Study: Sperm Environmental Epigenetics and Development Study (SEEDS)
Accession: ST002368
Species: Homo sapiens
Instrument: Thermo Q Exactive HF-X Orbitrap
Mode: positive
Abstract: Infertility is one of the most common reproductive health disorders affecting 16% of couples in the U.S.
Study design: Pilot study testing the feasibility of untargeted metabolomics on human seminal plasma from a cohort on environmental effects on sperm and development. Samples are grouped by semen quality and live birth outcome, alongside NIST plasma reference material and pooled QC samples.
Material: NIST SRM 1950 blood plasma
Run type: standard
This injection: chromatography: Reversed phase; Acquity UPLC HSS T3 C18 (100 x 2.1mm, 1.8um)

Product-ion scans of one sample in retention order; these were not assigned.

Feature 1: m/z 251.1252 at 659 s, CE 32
{236.9903:76 220.9949:18 219.1405:12 218.9792:43 206.9804:100 193.0820:11 192.9638:18 191.0208:10 188.9686:63 174.9532:11 173.0105:45 161.0107:28 139.8640:10 139.0728:11 99.0808:10 98.9847:16 84.9599:22 82.9835:10 80.9475:11}

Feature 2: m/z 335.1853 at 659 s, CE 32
{321.1014:100 303.0898:32 216.8757:7 201.0407:7 197.0817:50 189.0417:21 183.0350:8 171.0322:30 153.0220:23}

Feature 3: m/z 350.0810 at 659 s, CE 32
{336.0677:100 318.0601:71 220.8802:33 218.8675:30 101.8983:24 80.8843:23 66.0396:28 55.9340:31}

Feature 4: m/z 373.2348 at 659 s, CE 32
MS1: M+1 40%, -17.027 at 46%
{343.1520:100 299.4598:97 62.3886:82 56.8859:83 56.4849:93 56.1697:74}

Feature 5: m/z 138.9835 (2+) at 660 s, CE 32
{252.3535:100 62.1658:85}

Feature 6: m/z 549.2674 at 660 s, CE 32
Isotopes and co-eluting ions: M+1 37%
{549.2709:100 518.7819:7 373.2345:73 217.0311:20 199.0215:25 163.0001:8 78.9589:6}

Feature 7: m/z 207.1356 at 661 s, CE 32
{207.1374:78 193.0071:12 192.9710:100 178.9575:81 177.9547:17 175.9805:13 175.0296:12 174.9925:26 174.9614:17 165.0076:25 164.9778:29 160.9473:34 146.9961:57 146.9675:78 145.9639:24 142.9378:9 128.9856:18 128.9565:36 116.9848:13 103.9488:10 100.9911:12 99.0801:33 98.9738:10 90.9475:14 84.9596:72 84.9295:17 80.9479:17 72.9373:13}

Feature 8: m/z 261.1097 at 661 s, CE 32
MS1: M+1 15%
{261.1092:100 232.9665:1 218.9194:1 214.9585:1 201.0418:1 135.0122:1 84.9591:1}

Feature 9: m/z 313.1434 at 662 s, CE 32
{300.0672:3 299.0618:100 297.0457:6 296.9513:7 285.1064:3 283.0298:13 281.0492:22 269.1333:4 265.0160:5 220.8826:4 218.8701:4 205.8452:3 202.8721:4 149.0237:20 109.0694:3 100.9472:3 91.0543:35 73.8807:3 57.0701:3}

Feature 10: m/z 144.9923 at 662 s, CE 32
{127.0383:2 117.0697:4 116.9990:5 102.9704:8 100.9584:3 99.0441:6 98.9866:9 88.0752:2 84.9597:100}

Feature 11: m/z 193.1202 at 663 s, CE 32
{193.1235:12 179.0232:39 178.9656:16 164.9792:12 161.0122:99 160.9529:17 151.0278:7 150.9690:12 147.9661:9 146.9677:21 145.9642:4 134.9742:4 133.0171:31 132.9575:38 128.9566:10 118.9434:7 116.9626:26 115.0067:15 104.9636:8 103.9394:5 102.9702:7 102.9477:5 90.9481:14 84.9597:100 74.9529:3 72.9372:23 56.9651:10 56.9425:6}

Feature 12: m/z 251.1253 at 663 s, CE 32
{236.9904:78 219.0560:14 218.9795:44 206.9804:100 192.9652:16 188.9690:72 174.9532:19 173.0420:12 173.0106:51 161.0102:31 98.9841:20 84.9599:15 80.9470:12}

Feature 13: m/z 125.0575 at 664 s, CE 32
{125.0582:9 111.0234:100 110.9569:24 110.9120:4 108.9412:32 108.0445:7 107.0856:5 107.0274:4 104.9477:3 97.0640:5 97.0398:5 97.0277:3 97.0075:10 96.9415:3 95.9331:6 93.0129:22 92.9485:10 92.9017:43 83.0492:3 82.0649:4 81.0431:3 80.0491:4 79.0535:4 78.9967:6 74.9307:3 62.9356:3 61.9276:3}

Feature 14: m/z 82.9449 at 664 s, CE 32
{82.9450:8 56.0499:24 55.0546:100}

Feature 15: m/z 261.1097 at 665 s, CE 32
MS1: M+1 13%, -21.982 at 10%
{261.1091:100 247.0473:1 232.9699:1 214.9607:1 204.9362:1 203.9375:1 201.0424:1 186.9267:1 169.9233:1 168.9243:1 153.0226:1 139.0717:1 135.0121:2 84.9590:1 81.9777:1}

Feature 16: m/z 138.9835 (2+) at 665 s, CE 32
{182.2535:84 130.3281:100 68.5815:96}

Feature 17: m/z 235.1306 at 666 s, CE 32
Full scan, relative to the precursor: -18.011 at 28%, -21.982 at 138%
{235.1317:100 224.8819:5 220.9069:7 207.0543:19 206.9286:5 203.0523:5 202.8952:5 189.0439:15 188.9677:10 179.1075:6 175.1139:5 174.8986:5 163.0273:12 106.9639:5 100.9909:8 84.9597:20 67.0543:4}

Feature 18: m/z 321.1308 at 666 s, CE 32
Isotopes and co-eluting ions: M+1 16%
{321.1292:100 306.9375:1 222.8818:1 220.8791:1}

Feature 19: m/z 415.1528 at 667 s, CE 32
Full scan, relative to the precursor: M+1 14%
{266.1727:3 245.2827:3 142.9649:6 142.9388:100 64.0597:4}

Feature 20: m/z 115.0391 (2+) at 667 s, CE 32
{115.0367:21 100.6124:17 97.0654:39 88.0761:23 87.0920:35 87.0444:45 83.0492:20 83.0330:18 73.0649:29 70.0654:33 69.0701:100 59.0496:18 55.0548:40 55.0182:34}

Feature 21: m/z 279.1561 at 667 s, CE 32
{279.1581:100 251.0790:9 233.0679:13 232.9283:17 223.0789:7 221.1147:7 218.8683:9 214.9185:11 208.8846:11 190.8721:8 149.0235:67 143.8818:8 119.9855:6 104.0412:6 84.9597:25 80.9475:7 60.9082:6 57.0701:7 55.9344:6}

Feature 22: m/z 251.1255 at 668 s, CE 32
{236.9913:76 223.0172:16 218.9799:46 206.9803:100 193.0881:13 188.9699:81 173.0117:46 161.0123:25 99.0808:20 98.9848:25 84.9599:30 80.9479:17}

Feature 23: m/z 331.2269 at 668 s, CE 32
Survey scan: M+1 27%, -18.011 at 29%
{331.2238:100 313.2138:10 296.9549:8 271.2047:15 271.1226:7 253.1969:10 161.0975:5 98.9852:5 95.0858:7 84.9602:7 81.0697:6}

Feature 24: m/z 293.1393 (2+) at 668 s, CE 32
{299.1390:52 296.9516:17 293.1361:72 287.1362:15 286.1306:29 285.6250:29 285.1234:100 284.1174:14 279.9193:32 278.9264:14 266.9060:16 265.0658:10 264.8241:14 261.9082:20 255.1146:12 248.8992:48 239.1182:15 234.8844:15 233.1159:15 230.8919:16 227.1179:19 225.1035:22 220.8840:46 218.8686:23 211.0859:15 202.8751:29 175.1086:10 84.9597:25}

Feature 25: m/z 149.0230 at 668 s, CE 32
{149.0237:36 102.9602:9 84.9598:100 82.5658:8}

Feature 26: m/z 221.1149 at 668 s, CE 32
{221.1155:100 207.0138:40 206.9290:13 189.0492:12 179.0702:23 179.0252:14 175.9850:27 175.0070:46 163.0062:85 161.0143:48 160.9865:18 144.9965:18 118.9807:24 90.9758:21 84.9602:57 65.0527:11}

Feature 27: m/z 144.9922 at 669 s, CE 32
{117.0701:3 116.9988:5 102.9702:8 100.9580:3 99.0440:6 98.9867:9 88.0756:3 86.9422:3 84.9598:100}

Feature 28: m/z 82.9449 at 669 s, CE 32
{82.9453:10 56.0499:25 55.0546:100}

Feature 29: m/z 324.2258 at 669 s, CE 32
{324.2261:92 309.9315:2 249.2541:3 249.1938:100 249.1340:3 220.8837:3 219.8691:2 218.8699:3 202.8730:3}

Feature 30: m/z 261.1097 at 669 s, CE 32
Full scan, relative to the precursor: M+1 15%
{261.1091:100 247.0482:1 214.9585:1 153.0225:1 135.0140:2 84.9594:2 50.9462:1}

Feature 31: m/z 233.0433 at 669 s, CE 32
{220.9952:2 219.0637:7 219.0293:34 218.9553:2 205.0760:2 205.0107:18 201.0885:3 201.0454:100 191.0588:17 189.0157:13 187.0652:2 186.9989:7 183.0339:7 175.0010:7 173.0486:85 171.0069:6 156.9923:3 155.0380:28 127.0077:3 115.0069:3 102.9719:2 100.9911:9 99.0806:10 84.9598:23 56.9651:6}

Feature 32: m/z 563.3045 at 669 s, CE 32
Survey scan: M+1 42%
{563.3072:100 63.1801:7 57.9755:6 51.2523:6}

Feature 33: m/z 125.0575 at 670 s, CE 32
{125.0582:8 111.0235:100 110.9565:23 110.9135:6 108.9411:34 107.0857:3 107.0289:4 104.9494:5 97.0647:3 97.0084:13 95.9339:7 93.0126:20 92.9492:11 92.9019:40 82.0651:5 81.0706:4 80.0492:4 78.9975:5 78.9308:3 69.0333:5 62.9359:6 61.9285:2}

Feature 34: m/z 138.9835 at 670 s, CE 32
{110.5487:100 65.0643:93 50.6507:93}

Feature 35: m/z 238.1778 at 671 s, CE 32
{225.0458:17 224.9671:8 224.0643:100 223.9408:8 208.9576:8 208.0707:17 208.0310:10 197.9280:9 180.9275:7 108.0518:6 107.0534:13 84.9598:16 73.0471:11 51.0542:6}

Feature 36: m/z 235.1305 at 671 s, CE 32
{235.1315:100 220.9085:10 207.0542:31 206.9773:10 203.0596:12 189.0447:25 188.9689:13 179.1087:11 163.0286:9 133.1037:8 100.9911:10 84.9597:26}

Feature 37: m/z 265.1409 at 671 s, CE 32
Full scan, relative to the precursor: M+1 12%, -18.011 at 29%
{265.1372:100 251.0101:11 237.9089:16 232.9962:14 227.9545:12 220.9961:31 220.9477:8 220.8853:6 219.8988:7 208.8838:10 205.0794:7 202.9860:20 194.9130:6 190.9875:9 176.9007:10 132.9595:6 84.9598:19}

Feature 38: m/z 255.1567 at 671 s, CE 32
{255.1560:100 243.0139:8 241.9421:8 241.0382:18 240.9411:36 227.0237:15 226.9256:7 225.0443:13 223.0626:15 222.9942:10 213.0142:10 212.9445:10 211.0296:8 201.0036:7 198.9300:12 196.9568:7 196.9199:23 173.1338:7 159.1170:9 147.1179:10 139.0740:31 127.0368:51 84.9597:51 80.9480:12}

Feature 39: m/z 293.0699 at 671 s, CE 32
{279.0523:88 266.9077:18 264.8226:29 253.0749:100 248.9011:55 235.0649:55 234.8851:21 233.1128:19 230.8906:23 220.8835:69 218.8687:39 202.8719:39 177.0903:26 158.9998:15 131.0392:22 102.9473:15 84.9596:40}

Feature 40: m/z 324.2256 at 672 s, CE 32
{324.2297:89 309.9372:12 296.9480:22 279.0536:12 261.8925:13 249.1934:100 221.8834:10 220.8843:17 219.8696:19 218.8686:21 209.8856:21 208.8827:15 202.8741:16 80.9478:15}

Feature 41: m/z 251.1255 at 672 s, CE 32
{236.9918:40 223.0870:9 220.9963:9 219.0574:10 218.9805:27 206.9802:66 205.0770:28 191.0575:8 188.9696:35 187.0624:9 187.0276:100 177.0072:27 174.9907:28 174.9561:13 173.0119:19 161.0121:18 158.9949:42 156.9814:8 143.0005:11 116.9851:15 113.0963:12 98.9848:17 84.9604:13 80.9478:7}

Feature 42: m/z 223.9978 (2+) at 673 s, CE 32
{228.0201:10 227.9795:2 226.0434:100 210.0141:2 208.0352:5 196.9211:2 195.9109:8 177.9962:2 177.9669:5 167.9716:3 165.9571:3 163.9770:5 159.9830:4 150.0261:10 149.9610:11 149.0245:6 147.9468:3 145.9677:7 127.9570:4 105.9354:6 89.9397:2 84.9594:2}

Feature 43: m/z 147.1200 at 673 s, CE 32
{132.9587:100 119.0862:73 116.9644:44 115.0502:33 105.0715:96 104.9634:65 91.0537:31 90.9481:38 86.9533:40 84.9597:37 72.9376:70 56.9430:47}

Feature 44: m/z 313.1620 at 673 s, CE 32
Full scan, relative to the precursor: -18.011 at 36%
{313.1620:100 299.0616:5 283.0302:1 281.0492:1 185.1164:1 149.0235:1 91.0545:2}

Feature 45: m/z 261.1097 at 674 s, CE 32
{247.0459:13 232.9662:13 214.9580:14 205.0726:24 204.9359:12 203.1043:100 201.0428:18 186.9289:14 185.9249:10 169.9223:7 168.9191:6 153.0226:16 135.0112:24 133.0166:8 123.0410:10 102.9465:7 97.1001:7 84.9586:18 56.9646:6}

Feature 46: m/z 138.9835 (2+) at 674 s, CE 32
{69.2182:100}

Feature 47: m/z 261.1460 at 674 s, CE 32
{247.0475:21 232.9641:7 229.0742:8 218.8671:16 215.0367:8 214.9564:21 205.0730:23 204.9374:16 203.9352:12 203.1055:100 201.0421:23 186.9289:20 169.9245:13 168.9218:9 153.0229:12 135.0117:30 116.9819:8 97.0992:10 84.9593:23}

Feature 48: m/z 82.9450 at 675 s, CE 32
{82.9449:8 56.0497:23 55.0546:100}

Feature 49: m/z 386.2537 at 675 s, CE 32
{386.2578:100 297.1685:51 197.0818:21 169.0867:26 134.1167:15 87.0804:22 80.9485:18}

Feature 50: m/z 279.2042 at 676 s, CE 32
{279.2067:100 265.9410:2 251.0873:1 250.9352:1 236.8838:1 235.8915:2 235.0107:2 233.0693:3 232.9290:4 218.8666:1 208.8831:2 174.8981:1 171.0083:2 158.9279:1 149.0231:10 143.8823:1 102.9137:1 84.9596:6 80.9478:2}

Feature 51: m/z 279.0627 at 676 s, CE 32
{233.0721:28 232.9288:38 208.8876:18 207.0584:10 206.1720:11 205.0771:14 190.8730:13 158.9298:13 149.0236:100 84.9599:33 80.9481:13}
